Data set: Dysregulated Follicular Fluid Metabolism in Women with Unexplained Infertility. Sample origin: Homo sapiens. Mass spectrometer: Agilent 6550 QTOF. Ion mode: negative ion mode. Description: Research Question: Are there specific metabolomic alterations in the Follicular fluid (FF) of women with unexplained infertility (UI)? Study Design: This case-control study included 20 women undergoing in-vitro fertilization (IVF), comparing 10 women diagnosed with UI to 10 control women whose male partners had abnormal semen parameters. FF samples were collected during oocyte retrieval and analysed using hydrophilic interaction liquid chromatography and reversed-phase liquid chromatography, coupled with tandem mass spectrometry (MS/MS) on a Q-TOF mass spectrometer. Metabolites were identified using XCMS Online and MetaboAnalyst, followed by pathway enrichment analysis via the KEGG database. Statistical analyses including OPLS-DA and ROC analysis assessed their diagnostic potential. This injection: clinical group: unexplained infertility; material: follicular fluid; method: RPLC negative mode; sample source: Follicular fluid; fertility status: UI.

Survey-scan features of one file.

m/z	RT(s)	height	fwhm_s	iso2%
174.9968	236	3.3e2	17	-
258.9159	237	1.7e3	52	-
264.7737	237	5.6e2	5	-
208.8395	237	5.4e2	34	-
148.9460	237	4.7e2	14	-
176.9128	237	3.9e2	9	-
335.0345	238	1.1e3	83	-
224.9942	238	7.6e2	14	-
178.9786	238	7.6e2	10	-
135.8927	238	6.1e2	54	-
158.9152	238	6.0e2	20	-
305.0149	238	5.5e2	13	-
272.9912	238	4.8e2	11	-
207.0023	238	4.3e2	9	-
310.9897	238	3.5e2	20	-
180.9835	239	1.3e3	26	-
178.9735	239	1.0e3	26	-
258.9939	239	7.8e2	7	-
246.9958	239	7.0e2	20	-
157.0830	239	5.6e2	27	-
228.9582	239	5.2e2	22	-
372.9273	239	5.2e2	35	-
188.9946	239	5.0e2	16	-
317.8254	239	3.4e2	28	-
144.9435	239	2.7e2	11	-
312.1183	241	1.7e3	80	-
172.9533	241	1.2e3	82	-
159.8554	241	6.4e2	26	-
274.9870	241	5.7e2	17	-
226.9901	241	5.7e2	12	-
120.9339	241	4.5e2	34	-
236.8920	241	3.9e2	16	-
388.9933	241	3.9e2	6	-
209.0799	241	2.5e2	10	-
182.9508	242	8.8e2	35	-
194.9020	242	7.3e2	44	-
280.9381	242	5.8e2	18	-
191.0519	242	4.8e2	41	-
299.8228	242	4.8e2	7	-
356.9170	242	3.6e2	22	-
433.0081	242	3.5e2	18	-
243.1182	243	5.7e2	34	-
200.9944	243	5.4e2	25	-
291.0033	243	5.3e2	7	-
366.9949	243	4.2e2	9	-
450.9903	243	3.9e2	13	-
340.9920	244	8.8e2	22	-
170.9838	244	8.2e2	10	-
210.8943	244	6.5e2	39	-
336.9862	244	5.9e2	6	-
276.9867	244	5.8e2	30	-
250.9922	244	5.2e2	9	-
214.9188	244	4.5e2	9	-
132.9883	244	3.7e2	21	-
175.8380	244	2.8e2	10	-
264.7772	245	7.9e2	26	-
164.9947	245	6.6e2	19	-
202.7988	245	5.6e2	44	-
394.9962	245	4.3e2	6	-
257.9197	245	4.0e2	32	-
202.9592	245	3.6e2	18	-
539.1334	245	3.5e2	42	-
175.8352	245	3.5e2	13	-
447.0826	246	7.1e2	18	-
210.8379	246	5.3e2	31	-
382.9924	246	4.6e2	16	-
567.2362	246	4.4e2	24	-
250.8970	246	4.1e2	20	-
138.9993	246	4.0e2	26	-
126.9004	246	3.8e2	30	-
286.8758	246	3.4e2	19	-
315.8314	246	3.4e2	16	-
128.8885	248	4.4e3	166	-
324.9850	248	1.1e3	20	-
159.8436	248	9.9e2	22	-
142.9457	248	7.7e2	109	-
321.0147	248	5.7e2	12	-
196.9817	248	5.7e2	18	-
279.8510	248	5.5e2	22	-
202.9568	248	5.2e2	21	-
246.9192	248	4.8e2	12	-
132.8824	249	2.3e3	165	-
308.9901	249	9.0e2	32	-
244.9988	249	7.7e2	17	-
362.9930	249	6.1e2	20	-
186.9950	249	5.9e2	26	-
200.9530	249	5.9e2	40	-
198.9497	252	3.2e3	60	-
447.0863	252	8.4e2	60	-
318.9809	252	7.6e2	14	-
314.9806	252	7.5e2	25	-
250.9884	252	6.6e2	15	-
282.9980	252	6.0e2	8	-
302.9814	252	5.6e2	12	-
260.7776	252	5.2e2	25	-
178.9882	254	8.6e2	17	-
593.1436	254	6.9e2	41	-
405.0009	254	6.6e2	10	-
223.0926	254	4.0e2	36	-
192.8831	254	3.9e2	29	-
